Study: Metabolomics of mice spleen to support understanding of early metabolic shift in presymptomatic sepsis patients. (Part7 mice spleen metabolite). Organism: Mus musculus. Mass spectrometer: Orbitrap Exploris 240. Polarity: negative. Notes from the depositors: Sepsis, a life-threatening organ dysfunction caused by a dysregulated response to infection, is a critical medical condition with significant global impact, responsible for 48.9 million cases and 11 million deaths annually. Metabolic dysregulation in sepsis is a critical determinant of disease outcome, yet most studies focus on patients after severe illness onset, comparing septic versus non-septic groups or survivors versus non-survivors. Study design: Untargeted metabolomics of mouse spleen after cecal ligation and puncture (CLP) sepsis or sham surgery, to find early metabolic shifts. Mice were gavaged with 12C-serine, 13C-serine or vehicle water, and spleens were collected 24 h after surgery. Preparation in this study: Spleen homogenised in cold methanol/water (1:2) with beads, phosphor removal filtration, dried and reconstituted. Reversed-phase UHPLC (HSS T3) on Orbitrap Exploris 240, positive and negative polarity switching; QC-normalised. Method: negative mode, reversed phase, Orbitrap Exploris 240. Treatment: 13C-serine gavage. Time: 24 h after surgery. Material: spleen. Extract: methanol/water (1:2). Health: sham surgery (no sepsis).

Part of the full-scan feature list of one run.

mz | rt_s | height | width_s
207.837 | 238 | 4.7e5 | 8
285.073 | 241 | 8.6e5 | 4
187.109 | 242 | 6.3e5 | 6
235.926 | 248 | 2.6e6 | 122
145.931 | 248 | 2.9e6 | 36
275.010 | 249 | 2.3e6 | 7
360.099 | 250 | 7.0e6 | 5
231.020 | 250 | 1.2e6 | 6
406.104 | 251 | 2.9e6 | 5
491.194 | 251 | 2.4e6 | 4
276.018 | 251 | 1.6e6 | 5
316.109 | 251 | 1.3e6 | 5
445.188 | 251 | 1.3e6 | 4
265.989 | 251 | 7.7e5 | 5
576.283 | 251 | 6.3e5 | 4
350.070 | 252 | 4.6e5 | 6
474.092 | 253 | 4.6e5 | 7
217.119 | 255 | 9.5e5 | 4
135.031 | 257 | 4.3e6 | 3
235.926 | 257 | 2.2e6 | 11
206.973 | 258 | 9.0e5 | 11
286.189 | 258 | 8.6e5 | 3
225.897 | 260 | 1.9e6 | 9
135.902 | 260 | 1.4e6 | 10
215.869 | 260 | 1.1e6 | 5
125.873 | 260 | 9.6e5 | 5
127.870 | 260 | 6.1e5 | 5
371.006 | 263 | 4.8e5 | 2
226.083 | 263 | 1.3e6 | 3
272.089 | 263 | 9.5e5 | 3
217.119 | 264 | 1.5e7 | 3
262.087 | 264 | 3.1e6 | 3
187.109 | 264 | 7.6e5 | 3
435.246 | 264 | 5.4e5 | 2
244.130 | 264 | 4.5e5 | 3
231.932 | 265 | 1.9e6 | 5
187.942 | 265 | 1.6e6 | 5
267.099 | 265 | 1.4e6 | 3
180.067 | 265 | 1.3e6 | 3
582.280 | 265 | 5.2e5 | 2
324.989 | 265 | 4.7e5 | 4
68.996 | 265 | 1.5e6 | 18
286.188 | 266 | 2.1e6 | 3
336.168 | 266 | 8.6e5 | 3
381.189 | 266 | 6.2e5 | 3
205.065 | 267 | 1.5e6 | 3
708.380 | 267 | 9.8e5 | 3
219.081 | 268 | 1.1e6 | 3
308.162 | 268 | 1.1e6 | 3
267.146 | 268 | 8.7e5 | 3
316.163 | 269 | 4.9e5 | 3
611.145 | 270 | 1.7e6 | 3
464.263 | 270 | 4.8e5 | 3
277.086 | 271 | 1.0e6 | 3
145.931 | 272 | 1.4e6 | 11
225.897 | 272 | 1.0e6 | 8
135.902 | 272 | 8.6e5 | 7
215.868 | 272 | 4.9e5 | 5
151.026 | 273 | 8.1e6 | 3
245.114 | 273 | 1.5e6 | 5
265.019 | 273 | 6.1e5 | 3
258.146 | 275 | 1.9e6 | 3
295.094 | 275 | 1.7e6 | 3
759.439 | 275 | 1.5e6 | 3
281.114 | 275 | 8.2e5 | 3
202.079 | 275 | 6.8e5 | 4
243.062 | 276 | 1.6e7 | 3
357.055 | 276 | 1.2e7 | 3
279.039 | 276 | 8.0e6 | 3
112.986 | 276 | 6.7e6 | 5
231.135 | 276 | 4.6e6 | 3
475.205 | 276 | 3.5e6 | 3
289.068 | 276 | 2.3e6 | 3
306.058 | 276 | 1.8e6 | 3
387.985 | 276 | 1.2e6 | 3
525.184 | 276 | 5.3e5 | 3
200.056 | 276 | 4.9e5 | 3
377.956 | 277 | 7.4e5 | 4
367.927 | 277 | 6.4e5 | 4
463.151 | 277 | 4.6e5 | 3
219.081 | 277 | 1.1e6 | 3
336.168 | 279 | 1.6e6 | 3
330.061 | 279 | 6.8e5 | 3
245.114 | 279 | 6.9e6 | 3
622.380 | 280 | 1.3e6 | 3
258.146 | 281 | 1.9e6 | 3
145.931 | 281 | 1.5e6 | 24
765.894 | 281 | 8.4e5 | 3
320.065 | 282 | 7.1e6 | 3
146.939 | 283 | 1.1e6 | 247
258.182 | 283 | 1.2e6 | 3
793.433 | 283 | 9.1e5 | 3
292.167 | 284 | 3.5e6 | 3
566.306 | 284 | 2.9e6 | 3
408.202 | 284 | 4.8e5 | 3
231.135 | 284 | 8.0e6 | 3
376.057 | 284 | 1.3e6 | 3
366.029 | 284 | 1.1e6 | 3
356.000 | 284 | 6.6e5 | 3
187.109 | 284 | 6.3e5 | 3
